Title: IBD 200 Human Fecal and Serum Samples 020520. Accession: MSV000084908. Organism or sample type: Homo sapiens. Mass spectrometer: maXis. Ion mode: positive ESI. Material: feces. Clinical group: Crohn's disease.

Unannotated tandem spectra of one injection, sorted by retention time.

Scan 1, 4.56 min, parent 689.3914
<mz>87.042 89.057 102.065 117.087 124.077 133.082 134.086 144.072 146.089 155.093 166.085 177.107 188.097 199.118 210.110 221.132 232.123 265.155</mz>
<I>10 55 11 9 27 100 10 37 13 18 38 70 35 10 27 25 13 11</I>

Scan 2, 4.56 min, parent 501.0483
<mz>73.026 80.052 87.042 89.057 102.064 111.070 124.077 133.082 134.086 144.073 146.089 155.094 166.084 168.102 177.107 188.098 221.131</mz>
<I>10 14 11 65 34 6 36 100 4 8 11 15 11 6 28 7 5</I>

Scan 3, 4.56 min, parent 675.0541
<mz>87.041 89.057 102.064 124.077 133.082 144.073 146.089 155.094 166.086 168.102 175.088 177.107 188.097 199.117 210.111 221.130 232.121 254.133</mz>
<I>7 41 11 17 100 29 15 22 44 8 8 67 33 10 21 26 11 8</I>

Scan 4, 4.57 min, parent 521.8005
<mz>73.026 80.052 87.042 89.057 102.064 124.077 131.065 133.082 134.085 144.072 146.089 155.094 166.084 168.102 177.107 188.098 221.132 232.124</mz>
<I>11 18 8 58 38 32 6 100 6 16 16 12 13 4 39 11 10 4</I>

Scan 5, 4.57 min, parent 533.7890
<mz>73.026 80.052 87.041 89.057 102.064 124.077 133.082 144.072 146.089 155.094 166.085 177.106 188.097 210.109 221.132 232.122 265.158 532.274</mz>
<I>8 12 9 61 28 33 100 28 18 14 23 52 16 9 15 10 5 8</I>

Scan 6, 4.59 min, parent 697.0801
<mz>87.042 89.058 102.066 124.078 133.084 144.075 146.090 155.097 166.088 168.105 175.093 177.109 188.099 199.123 210.112 221.134 243.148 265.160</mz>
<I>10 46 20 27 100 11 12 22 12 9 11 76 16 16 9 23 15 9</I>

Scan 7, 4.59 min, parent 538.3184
<mz>73.028 80.053 87.043 89.058 102.066 124.078 133.084 134.087 144.074 146.092 155.096 166.087 168.104 177.109 188.100 199.121 210.114 221.134</mz>
<I>8 14 8 61 31 32 100 7 31 16 14 21 9 54 13 6 7 16</I>

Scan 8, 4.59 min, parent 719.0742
<mz>89.058 102.066 124.079 133.084 144.074 146.092 155.095 166.087 168.105 175.092 177.109 188.100 199.122 210.114 221.134 232.126 254.136 265.161</mz>
<I>49 13 17 100 40 13 16 49 13 12 72 45 14 26 38 20 27 13</I>

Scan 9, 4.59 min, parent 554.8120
<mz>73.027 80.053 87.043 89.058 102.066 124.078 131.068 133.084 134.087 144.074 146.091 155.096 166.087 177.109 188.101 210.113 221.134 232.126</mz>
<I>10 12 11 65 35 31 7 100 8 25 17 13 23 50 17 12 14 10</I>

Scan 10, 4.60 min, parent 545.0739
<mz>73.028 80.054 87.044 89.059 102.067 111.072 124.080 131.069 133.085 134.088 144.076 146.092 155.098 166.089 168.105 177.111 188.102 221.137</mz>
<I>14 15 12 73 43 5 41 6 100 7 13 20 14 9 6 42 9 12</I>

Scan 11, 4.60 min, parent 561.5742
<mz>73.029 80.054 87.043 89.059 102.066 124.079 133.085 144.076 146.092 155.098 166.089 168.106 177.111 188.102 210.114 221.136 232.127 265.161</mz>
<I>7 13 9 65 29 31 100 39 18 15 30 8 54 20 13 19 11 7</I>

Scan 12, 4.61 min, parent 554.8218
<mz>73.028 80.054 87.043 89.059 102.067 124.080 133.085 134.088 144.075 146.093 155.098 166.089 168.105 177.111 188.102 199.123 210.115 221.137</mz>
<I>9 16 11 60 35 38 100 6 17 18 13 12 6 40 8 5 6 12</I>

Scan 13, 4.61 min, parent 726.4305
<mz>89.059 102.067 117.090 124.079 131.069 133.085 144.076 146.093 155.098 166.089 168.105 177.111 188.101 199.123 221.136 232.128 243.149 265.162</mz>
<I>37 14 11 25 9 100 10 11 31 14 9 62 15 17 36 11 14 17</I>

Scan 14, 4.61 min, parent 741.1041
<mz>87.044 89.059 102.066 117.090 124.079 131.069 133.084 144.076 146.093 155.097 166.088 175.094 177.110 188.102 199.124 210.115 221.136 265.162</mz>
<I>13 50 17 11 17 10 100 13 20 22 19 11 72 13 28 10 35 12</I>

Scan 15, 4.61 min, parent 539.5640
<mz>73.029 80.055 87.043 89.059 102.067 124.080 133.085 144.075 146.092 155.097 166.087 177.111 188.102 210.114 221.135 254.140 537.303 537.630</mz>
<I>10 13 12 74 30 36 100 35 22 14 32 54 16 8 16 7 8 9</I>

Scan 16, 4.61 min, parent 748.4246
<mz>89.059 124.079 133.085 144.076 146.093 155.097 166.089 175.095 177.111 188.102 199.123 210.113 221.138 232.128 254.139 265.163 276.155 748.421</mz>
<I>57 13 100 32 12 22 39 13 65 43 20 20 33 33 25 19 18 45</I>

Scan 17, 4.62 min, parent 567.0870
<mz>73.029 80.054 87.044 89.060 102.067 124.080 131.069 133.085 134.089 144.076 146.093 155.099 166.090 168.106 175.095 177.112 188.102 221.139</mz>
<I>11 17 11 69 38 42 6 100 6 15 18 17 13 6 6 45 8 10</I>

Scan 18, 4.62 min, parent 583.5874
<mz>73.028 80.054 87.044 89.059 102.067 124.080 133.086 144.076 146.093 155.098 166.090 168.107 177.111 188.102 199.124 210.115 221.138 232.129</mz>
<I>8 10 9 58 24 33 100 29 16 14 29 8 57 21 7 14 17 11</I>

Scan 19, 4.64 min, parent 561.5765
<mz>73.028 80.054 87.044 89.060 102.067 117.089 124.080 133.086 144.077 146.093 155.098 166.089 168.105 177.111 188.102 210.118 221.137 265.164</mz>
<I>13 14 7 55 26 7 47 100 28 25 16 21 8 58 12 8 21 8</I>

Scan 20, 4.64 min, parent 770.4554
<mz>87.044 89.059 102.067 117.090 124.080 133.086 144.075 146.093 155.099 166.090 168.105 177.112 188.103 199.125 210.117 221.138 243.151 265.162</mz>
<I>12 37 11 12 20 100 10 16 27 10 10 75 11 26 10 40 25 16</I>

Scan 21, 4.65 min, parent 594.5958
<mz>80.048 87.037 89.053 102.059 124.071 131.060 133.075 134.078 144.066 146.082 155.087 166.077 168.093 177.098 188.089 210.100 221.121 232.111</mz>
<I>12 9 58 29 31 7 100 6 31 18 14 27 8 54 18 9 17 11</I>

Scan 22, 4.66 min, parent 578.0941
<mz>73.023 80.048 87.037 89.053 102.060 117.081 124.071 133.075 134.079 144.065 146.082 155.087 166.078 168.094 177.098 188.088 199.111 221.121</mz>
<I>7 9 9 55 29 6 35 100 6 13 23 26 9 9 62 7 7 15</I>

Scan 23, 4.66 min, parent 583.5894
<mz>73.022 80.048 89.053 102.060 124.071 133.075 144.065 146.083 155.086 166.077 177.098 178.101 188.088 199.110 210.099 221.121 232.111 581.279</mz>
<I>9 10 67 25 49 100 27 24 23 36 58 8 22 8 15 20 8 9</I>

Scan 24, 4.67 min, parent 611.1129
<mz>73.021 80.047 87.035 89.051 102.057 117.079 124.068 131.057 133.072 144.062 146.079 155.083 166.073 168.090 177.094 188.084 199.105 221.116</mz>
<I>7 12 10 51 34 8 38 7 100 11 21 21 10 8 53 9 8 16</I>

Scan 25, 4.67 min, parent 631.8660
<mz>73.021 80.046 87.035 89.051 102.057 124.068 133.072 144.062 146.079 155.083 166.073 168.090 177.094 188.084 199.104 221.116 232.106 265.137</mz>
<I>8 10 9 50 28 33 100 10 23 22 13 8 57 10 11 18 7 7</I>

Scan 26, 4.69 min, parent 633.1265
<mz>80.054 87.044 89.059 102.067 117.090 124.080 133.085 134.089 144.076 146.093 155.098 166.089 168.106 177.111 188.101 199.124 221.137 265.163</mz>
<I>12 10 47 28 7 35 100 6 8 23 24 10 9 57 6 11 21 6</I>

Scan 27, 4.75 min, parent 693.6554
<mz>80.057 87.046 89.062 102.070 117.094 124.084 133.089 144.080 146.097 155.103 166.094 168.111 177.116 188.108 199.131 210.121 221.144 265.170</mz>
<I>11 12 55 28 9 38 100 12 25 19 12 11 60 11 17 8 23 9</I>

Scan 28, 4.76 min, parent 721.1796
<mz>87.048 89.064 102.072 117.097 124.086 131.076 133.092 146.100 155.106 166.097 168.115 175.104 177.120 190.129 199.134 221.149 243.163 265.177</mz>
<I>11 48 25 8 32 8 100 28 29 7 14 8 73 8 19 33 11 12</I>

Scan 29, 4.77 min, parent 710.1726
<mz>80.058 87.048 89.064 102.072 117.097 124.086 131.076 133.092 134.096 146.100 155.106 166.098 168.114 175.104 177.121 199.134 221.149 265.177</mz>
<I>8 11 42 24 10 38 8 100 9 25 31 8 13 7 73 17 29 11</I>

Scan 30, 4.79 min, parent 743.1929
<mz>87.048 89.064 102.072 117.097 124.086 131.076 133.092 146.100 155.105 168.114 175.103 177.120 190.128 199.133 221.148 243.162 265.176 309.204</mz>
<I>12 46 18 9 35 10 100 26 31 15 8 68 9 21 35 10 11 8</I>

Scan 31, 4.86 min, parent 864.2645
<mz>87.044 89.060 102.068 117.091 124.080 131.070 133.086 146.094 155.099 168.107 175.096 177.112 190.120 199.125 221.139 243.151 265.165 309.191</mz>
<I>13 42 12 12 21 12 100 22 21 19 12 80 13 24 48 20 23 12</I>

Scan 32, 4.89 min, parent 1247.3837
<mz>89.057 133.082 177.106 221.133 265.156 309.183 353.206 397.233 441.262 485.280 573.330 617.367 1243.706 1244.058 1244.385 1244.723 1245.368 1245.706</mz>
<I>22 75 62 35 35 35 17 19 19 22 18 16 18 35 30 26 82 100</I>

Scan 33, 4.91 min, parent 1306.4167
<mz>89.055 133.078 177.103 221.129 265.149 309.179 353.198 397.233 485.276 529.295 573.324 705.393 837.472 969.532 1303.386 1304.027 1304.364 1304.709</mz>
<I>22 100 56 31 41 31 40 23 31 24 24 21 22 33 26 64 90 74</I>

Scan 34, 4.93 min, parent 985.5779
<mz>87.041 89.056 117.087 133.081 155.093 161.110 168.100 175.091 177.106 188.097 190.114 221.131 232.121 243.142 265.155 309.180 353.204 441.255</mz>
<I>14 44 13 100 13 13 12 15 78 18 16 47 14 23 38 20 16 13</I>

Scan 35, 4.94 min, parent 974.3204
<mz>89.056 117.088 133.081 146.089 166.085 168.100 175.092 177.106 188.097 190.111 199.118 221.131 232.122 243.142 254.131 265.155 309.176 353.203</mz>
<I>46 21 100 20 18 16 14 88 25 15 31 69 14 17 22 27 18 18</I>

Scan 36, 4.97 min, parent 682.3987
<mz>80.053 87.042 89.058 102.066 117.089 124.079 131.068 133.083 144.075 146.091 155.097 166.087 168.103 177.109 188.100 210.113 221.135 232.125</mz>
<I>12 11 60 30 11 36 9 100 20 28 19 22 12 62 21 12 20 12</I>

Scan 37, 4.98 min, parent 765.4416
<mz>87.043 89.058 102.065 117.089 124.079 133.084 144.074 146.091 155.097 166.088 168.104 177.109 188.101 199.122 210.113 221.134 232.127 265.159</mz>
<I>13 50 23 13 33 100 22 24 12 26 19 70 21 17 14 37 16 12</I>

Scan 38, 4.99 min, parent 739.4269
<mz>87.042 89.058 102.066 117.088 124.079 133.084 144.075 146.092 155.095 166.086 168.104 177.109 188.099 199.122 210.112 221.135 232.125 265.159</mz>
<I>8 48 23 10 36 100 18 27 26 17 16 62 26 16 12 26 12 9</I>

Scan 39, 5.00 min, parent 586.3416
<mz>73.028 80.054 87.043 89.059 102.066 124.079 131.068 133.084 144.075 146.092 155.097 166.088 168.105 177.110 188.100 210.113 221.135 232.127</mz>
<I>20 22 16 81 46 48 8 100 18 26 15 17 10 50 14 9 13 8</I>

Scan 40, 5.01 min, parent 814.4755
<mz>87.043 89.058 102.067 113.057 117.091 124.079 133.084 146.092 155.097 166.088 168.104 175.094 177.110 188.101 199.123 221.136 265.163 309.186</mz>
<I>24 60 14 12 18 29 90 31 25 21 15 17 100 15 27 45 16 16</I>

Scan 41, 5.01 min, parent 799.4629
<mz>89.058 102.066 117.089 124.079 133.084 134.087 144.074 146.093 155.096 166.089 168.104 177.110 188.101 190.118 199.122 219.118 221.135 265.163</mz>
<I>42 14 10 32 100 9 17 21 23 13 10 62 18 8 17 10 29 15</I>

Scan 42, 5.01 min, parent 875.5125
<mz>89.058 102.066 117.090 124.079 133.085 144.074 146.092 155.098 157.082 168.104 175.093 177.110 199.122 221.137 243.147 245.133 265.163 309.186</mz>
<I>66 19 28 28 100 16 29 14 14 14 28 99 46 64 22 15 17 15</I>

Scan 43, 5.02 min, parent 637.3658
<mz>73.028 80.055 87.044 89.059 102.067 124.080 133.085 144.076 146.093 155.098 166.089 168.106 177.111 188.102 199.125 210.115 221.137 232.128</mz>
<I>9 10 12 46 37 47 100 21 29 17 19 13 51 16 10 11 22 12</I>

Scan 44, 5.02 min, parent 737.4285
<mz>80.054 87.043 89.059 102.068 124.080 133.085 134.089 144.077 146.093 155.099 166.089 177.111 188.102 199.125 210.116 221.138 232.128 254.143</mz>
<I>12 16 66 20 40 100 13 19 39 20 21 63 23 13 15 31 11 12</I>

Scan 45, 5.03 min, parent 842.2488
<mz>87.044 89.059 102.066 117.091 124.080 131.070 133.086 146.093 155.099 159.101 166.090 175.095 177.112 199.123 221.140 232.126 243.149 254.143</mz>
<I>15 65 30 16 26 26 87 33 23 15 17 19 100 24 49 13 15 16</I>

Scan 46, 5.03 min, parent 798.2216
<mz>89.060 102.067 124.078 133.086 144.075 146.093 155.100 166.088 168.108 175.092 177.111 188.103 190.121 210.115 221.136 243.150 254.143 265.165</mz>
<I>54 19 14 100 14 26 14 20 22 12 90 15 13 23 31 15 13 13</I>

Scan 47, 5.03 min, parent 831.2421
<mz>87.044 89.059 102.068 133.085 146.093 155.099 168.108 175.094 177.111 188.103 190.118 199.123 210.117 221.137 232.127 243.150 265.166 309.188</mz>
<I>12 39 13 100 27 35 21 16 71 19 13 18 14 29 18 24 14 14</I>

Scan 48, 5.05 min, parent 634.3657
<mz>73.028 80.054 87.043 89.059 102.067 124.079 133.085 144.076 146.093 155.097 166.089 168.105 177.111 188.102 199.123 210.115 221.136 232.127</mz>
<I>11 15 9 54 30 41 100 22 28 15 26 17 61 20 10 15 20 15</I>

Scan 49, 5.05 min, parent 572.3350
<mz>73.027 80.054 87.043 89.059 102.066 124.080 133.085 144.076 146.092 155.098 166.089 168.105 177.111 188.102 210.115 221.136 232.128 254.141</mz>
<I>14 15 13 71 41 49 100 27 28 13 22 10 60 18 12 14 8 8</I>

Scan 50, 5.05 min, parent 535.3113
<mz>73.028 80.054 87.043 89.059 102.067 124.080 131.068 133.085 144.075 146.093 155.098 166.089 168.106 175.086 177.111 188.101 221.137 265.163</mz>
<I>27 26 20 62 75 66 14 100 26 32 24 34 16 11 59 17 32 9</I>

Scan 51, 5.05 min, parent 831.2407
<mz>89.059 102.065 117.090 124.081 131.069 133.084 144.074 146.093 155.098 168.106 177.110 190.120 199.123 221.136 232.127 243.150 265.161 353.209</mz>
<I>32 19 18 14 17 100 12 23 29 26 69 12 18 42 26 19 14 12</I>

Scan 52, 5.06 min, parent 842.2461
<mz>87.043 89.060 102.067 124.079 133.084 144.078 146.092 155.098 166.089 168.105 177.111 188.104 190.122 199.123 210.116 221.137 243.149 265.160</mz>
<I>16 38 20 29 100 16 18 21 24 38 60 21 12 22 18 31 12 17</I>

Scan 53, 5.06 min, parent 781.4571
<mz>87.044 89.059 102.067 124.079 131.069 133.085 144.076 146.093 155.099 166.090 168.106 177.111 188.101 199.123 210.114 221.137 243.150 265.163</mz>
<I>18 50 20 30 9 100 12 28 19 17 16 63 11 34 11 25 10 12</I>

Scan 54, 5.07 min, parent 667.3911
<mz>80.054 87.044 89.059 102.067 124.080 133.085 144.076 146.093 155.098 166.089 168.105 177.111 188.102 199.123 210.115 221.137 254.139 265.160</mz>
<I>9 12 52 33 47 100 18 27 20 17 11 61 15 10 10 25 9 10</I>

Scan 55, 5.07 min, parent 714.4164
<mz>89.060 102.066 117.091 124.079 133.085 144.076 146.093 155.098 166.089 168.107 177.110 188.101 199.123 210.114 221.136 232.127 254.141 265.161</mz>
<I>33 22 12 36 100 21 26 13 17 14 51 12 12 14 24 12 10 11</I>

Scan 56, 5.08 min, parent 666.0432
<mz>73.028 80.054 87.044 89.059 102.067 117.089 124.080 131.069 133.085 134.088 144.076 146.092 155.098 166.089 177.111 188.102 221.137 232.130</mz>
<I>22 30 15 84 54 7 35 10 100 8 26 18 8 18 40 11 13 9</I>

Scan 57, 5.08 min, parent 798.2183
<mz>89.059 102.068 124.079 131.070 133.085 144.077 155.097 166.089 168.105 175.094 177.112 178.115 188.102 199.126 210.114 221.138 232.128 265.160</mz>
<I>52 16 22 11 100 16 12 20 22 13 58 13 23 16 12 25 13 24</I>

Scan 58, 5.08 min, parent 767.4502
<mz>87.044 89.060 102.066 117.092 124.079 133.084 146.093 155.098 166.087 168.105 177.112 188.103 190.119 199.121 221.138 232.128 265.162 309.187</mz>
<I>12 71 50 15 30 98 29 18 23 14 100 16 18 15 36 26 14 13</I>

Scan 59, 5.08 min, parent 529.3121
<mz>73.029 80.053 87.045 89.060 102.066 115.075 123.041 124.079 133.084 144.075 146.093 155.099 166.088 177.111 188.101 221.134 254.139 437.234</mz>
<I>24 29 26 100 65 8 10 52 90 30 29 18 22 71 23 12 8 9</I>

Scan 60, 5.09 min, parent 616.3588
<mz>73.028 80.054 87.043 89.059 102.067 124.080 133.085 144.076 146.093 155.099 166.089 168.106 177.111 188.102 199.124 210.115 221.138 232.129</mz>
<I>9 11 9 52 33 50 100 19 25 14 27 16 51 15 10 18 21 9</I>

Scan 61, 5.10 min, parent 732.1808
<mz>80.053 87.044 89.060 102.067 124.080 133.085 144.076 146.092 155.098 166.089 168.107 177.112 188.103 199.123 210.113 221.138 232.131 254.145</mz>
<I>14 14 47 31 43 100 19 20 18 31 20 66 28 22 12 34 13 14</I>

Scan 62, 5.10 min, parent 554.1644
<mz>73.029 80.054 87.043 89.059 102.068 124.080 133.085 144.076 146.093 166.089 174.072 177.111 188.102 221.137 233.069 393.208 413.234 525.285</mz>
<I>48 24 15 86 47 48 100 24 36 28 14 37 13 21 12 16 17 12</I>

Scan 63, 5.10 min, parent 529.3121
<mz>73.027 80.055 87.043 89.059 102.067 117.091 124.080 133.085 134.089 144.076 146.093 155.101 166.088 175.085 177.111 188.101 210.115 393.206</mz>
<I>12 27 12 63 41 10 45 100 9 24 22 13 19 9 27 22 13 11</I>

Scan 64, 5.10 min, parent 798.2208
<mz>73.066 80.053 89.059 102.067 124.080 131.070 133.085 144.076 146.094 155.096 166.090 168.105 177.112 188.102 199.121 210.120 221.136 265.160</mz>
<I>13 17 54 21 29 13 96 14 27 20 15 29 100 26 14 18 31 14</I>

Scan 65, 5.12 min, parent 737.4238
<mz>89.059 102.068 117.091 124.080 131.069 133.085 144.075 146.094 155.098 166.090 168.104 177.111 188.104 199.124 210.116 221.136 243.152 265.161</mz>
<I>56 30 12 49 14 100 33 41 13 27 16 81 18 14 21 33 16 18</I>

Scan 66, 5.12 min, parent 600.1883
<mz>73.029 80.054 87.044 89.060 102.067 124.080 133.085 144.077 146.093 155.099 166.090 168.107 177.111 188.102 190.121 199.124 210.118 221.138</mz>
<I>14 24 17 67 36 55 100 28 41 18 24 12 66 14 11 9 11 16</I>

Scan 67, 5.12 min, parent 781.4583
<mz>89.059 117.092 124.080 133.085 134.091 144.075 146.094 155.096 166.090 168.108 177.113 188.103 190.121 199.119 210.116 221.136 243.151 254.142</mz>
<I>39 12 30 100 8 19 29 21 22 9 52 15 8 10 16 16 13 18</I>

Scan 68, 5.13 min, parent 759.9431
<mz>73.029 89.059 102.067 117.091 122.063 124.079 133.085 134.091 144.076 146.092 166.086 168.108 177.111 188.102 199.123 221.139 232.128 265.167</mz>
<I>21 38 27 14 9 29 100 11 10 33 14 11 65 23 10 12 13 10</I>

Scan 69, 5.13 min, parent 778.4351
<mz>80.055 89.059 124.080 133.086 144.078 146.093 155.096 166.088 168.106 175.095 177.112 188.102 199.126 210.117 221.137 254.145 265.146 265.161</mz>
<I>15 53 34 89 20 30 23 17 22 25 100 29 19 28 34 16 15 17</I>

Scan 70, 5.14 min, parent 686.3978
<mz>80.054 87.044 89.060 102.067 124.080 131.071 133.085 144.076 146.093 155.099 166.089 168.105 177.111 188.104 210.117 221.137 232.127 254.143</mz>
<I>23 16 75 34 32 11 100 20 36 20 25 12 62 24 10 20 17 16</I>

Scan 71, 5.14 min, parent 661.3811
<mz>73.028 80.055 87.044 89.059 102.067 124.080 131.068 133.086 144.076 146.093 155.098 166.090 177.111 178.116 188.101 210.115 221.138 232.130</mz>
<I>16 12 11 64 44 36 10 100 36 32 26 23 65 11 29 19 37 15</I>

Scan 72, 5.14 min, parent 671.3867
<mz>80.054 89.059 102.067 124.080 133.085 144.077 146.093 155.099 166.089 168.107 177.111 188.102 199.124 210.115 221.140 232.129 254.143 265.163</mz>
<I>11 56 42 40 100 28 26 25 27 21 64 30 11 19 25 11 17 14</I>

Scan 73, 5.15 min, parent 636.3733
<mz>80.054 87.043 89.059 102.067 117.092 124.080 133.086 144.075 146.093 155.099 166.090 168.106 177.112 188.103 210.115 221.137 232.129 265.162</mz>
<I>10 11 53 29 9 38 100 33 21 19 20 10 62 15 16 22 15 10</I>

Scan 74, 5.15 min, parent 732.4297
<mz>80.054 87.043 89.060 102.067 124.081 133.085 144.078 146.094 155.099 166.091 168.106 177.112 188.103 221.138 232.128 243.149 254.141 276.156</mz>
<I>20 14 39 30 21 100 27 46 31 26 24 48 23 31 14 10 13 10</I>
